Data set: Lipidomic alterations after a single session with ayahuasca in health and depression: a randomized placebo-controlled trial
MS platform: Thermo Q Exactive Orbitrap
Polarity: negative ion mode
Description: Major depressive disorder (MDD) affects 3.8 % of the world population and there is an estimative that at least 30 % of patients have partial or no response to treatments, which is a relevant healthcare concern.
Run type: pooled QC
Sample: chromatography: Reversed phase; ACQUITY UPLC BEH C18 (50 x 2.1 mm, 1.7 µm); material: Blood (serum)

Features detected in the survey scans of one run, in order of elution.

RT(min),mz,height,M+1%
4.73,146.9186,6.4e4,-
4.75,534.8208,8.3e4,-
4.75,274.9620,7.5e4,-
4.75,378.9850,6.8e4,-
4.78,141.0111,2.5e5,-
4.78,602.3462,6.8e4,-
4.78,297.2800,6.5e4,-
4.79,474.8537,1.1e5,-
4.79,316.9248,8.7e4,-
4.81,307.2643,2.5e5,28
4.81,526.3148,8.8e4,-
4.81,153.0921,7.2e4,-
4.81,223.7983,6.4e4,-
4.82,216.9886,1.2e5,-
4.82,483.2630,8.0e4,-
4.82,389.0767,7.4e4,-
4.82,111.0452,7.4e4,-
4.83,141.0113,2.5e5,-
4.83,816.5766,2.4e5,55
4.83,146.9598,1.3e5,-
4.83,113.0609,9.6e4,-
4.83,157.0505,8.2e4,-
4.83,206.9805,6.4e4,-
4.85,407.2651,8.4e4,-
4.85,301.1294,7.1e4,-
4.85,129.0193,6.6e4,-
4.85,413.2206,6.6e4,-
4.88,428.9149,7.9e4,-
4.88,259.1553,7.6e4,-
4.89,280.2363,1.3e5,-
4.89,145.0870,8.3e4,-
4.89,231.9434,6.9e4,-
4.90,141.0614,1.4e5,-
4.90,313.2383,7.3e4,-
4.90,225.1494,6.8e4,-
4.92,626.3465,1.3e5,-
4.92,155.1077,9.8e4,-
4.92,176.9809,8.0e4,-
4.92,343.1761,7.1e4,-
4.93,142.9098,8.2e4,-
